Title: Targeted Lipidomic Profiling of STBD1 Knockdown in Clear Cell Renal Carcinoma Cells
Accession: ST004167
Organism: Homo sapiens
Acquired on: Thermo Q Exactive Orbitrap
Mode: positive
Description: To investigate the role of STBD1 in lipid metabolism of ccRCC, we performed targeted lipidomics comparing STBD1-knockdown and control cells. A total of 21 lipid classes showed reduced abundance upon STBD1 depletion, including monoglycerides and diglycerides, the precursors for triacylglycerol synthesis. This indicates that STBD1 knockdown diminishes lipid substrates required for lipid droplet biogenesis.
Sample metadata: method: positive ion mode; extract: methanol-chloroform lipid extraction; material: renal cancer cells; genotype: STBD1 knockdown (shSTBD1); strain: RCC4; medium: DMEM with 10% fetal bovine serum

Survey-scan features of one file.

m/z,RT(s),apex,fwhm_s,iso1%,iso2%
589.5194,957,1.9e5,11,39,-
789.8527,957,1.7e5,5,-,-
862.7870,957,1.6e5,8,67,-
998.8166,957,1.5e5,18,79,-
1074.9284,957,1.5e5,7,62,-
1461.0536,957,1.3e5,16,71,-
904.8332,957,1.2e5,8,80,-
1024.8344,957,9.4e4,5,-,-
890.8169,957,9.2e4,10,61,-
1003.7728,957,8.5e4,18,69,-
1466.0079,957,7.9e4,8,93,-
527.4350,957,4.9e4,32,-,-
563.5036,957,4.0e4,20,-,-
284.2947,957,3.8e4,82,-,-
497.4244,957,3.0e4,39,-,-
555.5909,957,2.8e4,39,-,-
388.2541,957,2.5e4,26,-,-
344.3158,957,2.5e4,18,-,-
1378.3869,959,5.0e5,7,109,83
1377.3857,959,3.5e5,7,-,-
1393.4016,959,3.3e5,7,95,-
841.6693,959,1.6e5,8,78,-
1444.0271,959,1.1e5,8,-,-
917.7005,959,1.0e5,13,67,-
1487.9881,959,4.1e4,18,-,-
243.1226,959,3.3e4,23,-,-
214.2527,959,3.3e4,36,-,-
867.6847,960,1.3e5,8,69,-
889.8063,960,4.5e4,13,-,-
889.7263,962,7.9e4,13,47,-
930.7921,962,7.1e4,8,-,-
516.3323,962,6.9e4,50,-,-
714.6185,964,5.4e5,7,-,-
910.7861,964,3.3e5,8,55,-
884.7708,964,1.8e5,7,59,-
1454.0095,964,1.8e5,11,84,-
893.6987,964,1.3e5,10,53,-
915.7422,964,1.3e5,10,58,-
425.1974,964,1.2e5,57,-,-
942.8473,964,1.0e5,8,65,-
956.8645,964,9.5e4,8,67,-
930.8483,964,9.1e4,10,62,-
902.8151,964,8.4e4,13,-,-
916.8318,964,7.8e4,13,48,-
941.7573,964,6.5e4,13,73,-
283.1749,964,5.6e4,54,-,-
465.4530,964,4.3e4,31,-,-
752.5645,964,3.5e4,54,-,-
206.1902,964,3.3e4,55,-,-
233.1898,964,3.2e4,44,-,-
225.1846,964,3.2e4,39,-,-
313.2008,964,2.8e4,13,-,-
327.2012,964,2.6e4,42,-,-
1475.0688,965,5.9e5,8,77,32
953.7574,965,5.7e5,8,62,-
578.5227,965,5.6e5,10,22,-
1000.8330,965,4.2e5,8,75,-
1458.0429,965,4.2e5,10,75,35
1480.0250,965,3.3e5,10,82,41
1449.0533,965,3.3e5,10,76,-
1432.0275,965,2.9e5,8,97,34
1423.0384,965,2.8e5,8,100,39
352.1083,965,2.6e5,224,-,-
975.8196,965,2.5e5,16,-,-
1406.0121,965,2.5e5,10,95,37
936.8019,965,2.2e5,8,69,-
1427.9939,965,2.1e5,11,66,-
964.8323,965,1.9e5,10,-,-
1502.0059,965,1.7e5,10,69,45
943.7156,965,1.6e5,6,70,-
1006.8786,965,1.4e5,11,69,-
992.8600,965,1.3e5,6,57,-
338.0926,965,1.0e5,190,-,-
1449.9730,965,9.0e4,15,84,-
473.2649,965,8.4e4,13,-,-
990.8475,965,7.5e4,13,-,-
963.8180,965,7.1e4,10,-,-
1498.9796,965,6.0e4,8,-,-
970.7340,965,5.9e4,13,-,-
969.7304,965,5.8e4,15,-,-
915.8194,965,5.6e4,13,-,-
658.5105,965,5.3e4,83,-,-
276.1957,965,4.8e4,42,-,-
474.2854,965,4.4e4,11,-,-
665.4606,965,4.3e4,52,-,-
599.5040,965,4.2e4,10,-,-
503.3197,965,4.1e4,32,-,-
702.5380,965,3.2e4,52,-,-
251.1639,965,2.7e4,13,-,-
568.5664,965,2.6e4,11,-,-
813.6943,967,5.6e5,8,59,19
782.7234,967,4.7e5,8,49,-
815.7830,967,3.7e5,5,-,-
787.6794,967,2.3e5,8,51,-
1026.8489,967,1.7e5,10,77,-
1005.7877,967,1.6e5,10,58,-
1072.9085,967,1.1e5,6,-,-
355.2840,967,7.4e4,59,-,-
1031.8042,967,6.5e4,8,-,-
1471.9574,967,5.0e4,10,107,-
877.8038,967,4.1e4,16,-,-
1582.9485,967,3.8e4,8,-,-
264.1954,967,3.0e4,11,-,-
267.2316,967,2.7e4,11,-,-
839.7101,969,5.5e5,8,59,-
1523.9877,969,9.2e4,15,83,-
1475.9880,969,7.3e4,11,110,-
283.2630,969,6.0e4,15,-,-
271.1901,969,3.8e4,32,-,-
330.3364,969,2.6e4,26,-,-
865.7257,970,4.4e5,8,45,18
974.8169,970,3.3e5,16,-,-
979.7728,970,1.8e5,16,62,-
454.2327,970,8.5e4,189,-,-
440.2170,970,5.1e4,148,-,-
239.2002,970,4.5e4,18,-,-
944.8602,970,4.3e4,10,-,-
644.4946,970,4.3e4,40,-,-
309.2057,970,4.2e4,54,-,-
731.7135,970,4.0e4,6,-,-
536.5767,970,3.7e4,39,-,-
903.8168,970,3.2e4,13,-,-
1501.0820,970,2.7e4,8,-,-
327.2891,970,2.6e4,13,-,-
591.5345,972,5.9e4,11,-,-
392.2877,972,4.1e4,52,-,-
945.7310,973,3.0e5,6,-,-
919.7183,973,1.9e5,11,-,-
981.7877,973,1.9e5,17,-,-
1008.8955,973,1.6e5,5,101,-
968.8615,973,1.4e5,5,-,-
982.8785,973,1.3e5,11,-,-
384.3341,973,6.7e4,8,-,-
886.7862,975,5.2e5,9,48,-
223.1689,975,7.9e4,27,-,-
299.2577,977,4.6e5,6,-,-
663.4543,977,4.5e5,258,62,-
892.7126,977,4.0e5,6,-,-
845.8198,977,3.9e5,4,-,-
1002.8484,977,3.6e5,16,-,-
540.4466,977,1.7e5,9,-,-
468.3900,977,1.6e5,280,-,-
614.4840,977,1.5e5,18,-,-
253.2158,977,1.5e5,9,-,-
976.8327,978,7.3e5,9,79,60
1639.4765,978,6.7e5,6,81,-
906.8483,978,5.0e5,8,54,-
892.8300,978,3.7e5,8,63,-
866.8154,978,3.4e5,8,-,-
865.8040,978,2.8e5,6,-,-
878.8148,978,2.7e5,6,-,-
327.2530,978,2.3e5,253,-,-
843.6845,978,2.2e5,4,-,-
482.4057,978,2.2e5,287,-,-
1098.9233,978,1.5e5,9,-,-
311.2209,978,1.2e5,9,-,-
565.5184,978,1.1e5,9,-,-
267.1952,978,1.1e5,45,-,-
408.3670,978,1.1e5,13,-,-
575.5036,979,6.2e5,8,38,-
605.5502,979,5.2e5,8,-,-
932.8639,979,5.0e5,6,-,-
912.8016,979,4.2e5,16,54,-
918.8468,979,3.7e5,8,62,-
891.8214,979,3.4e5,8,-,-
904.8326,979,3.3e5,11,-,-
958.8793,979,3.1e5,8,-,-
917.8365,979,2.8e5,6,-,-
880.8308,979,2.2e5,6,-,-
1451.0670,979,1.7e5,12,73,-
282.2789,979,1.7e5,41,-,-
1434.0431,979,1.3e5,11,-,-
751.5625,979,9.6e4,27,-,-
249.1844,979,6.1e4,16,-,-
938.8166,981,4.1e5,11,73,-
895.7155,981,3.3e5,8,-,-
869.7001,981,3.2e5,9,51,-
661.5763,981,3.0e5,8,48,-
964.8324,981,2.5e5,12,81,-
1028.8645,981,2.5e5,8,64,-
1456.0260,981,1.0e5,10,-,-
786.7703,981,8.6e4,6,-,-
661.0746,983,2.2e5,12,-,-
921.7309,983,2.1e5,10,68,-
984.8950,983,1.9e5,7,-,-
970.8783,983,1.5e5,12,-,-
917.7584,983,1.3e5,6,-,-
915.8060,984,1.4e5,6,-,-
1007.8022,984,7.3e4,7,-,-
437.1935,984,6.0e4,13,-,-
265.1795,984,5.0e4,10,-,-
1040.0698,984,4.7e4,10,-,-
263.2365,984,3.6e4,10,-,-
541.4503,984,2.7e4,10,-,-
780.7445,986,3.7e5,5,-,-
785.6993,986,3.3e5,5,-,-
1003.8512,986,1.8e5,16,-,-
535.5092,986,1.1e5,8,-,-
394.3526,986,6.7e4,12,-,-
694.5386,986,4.4e4,8,-,-
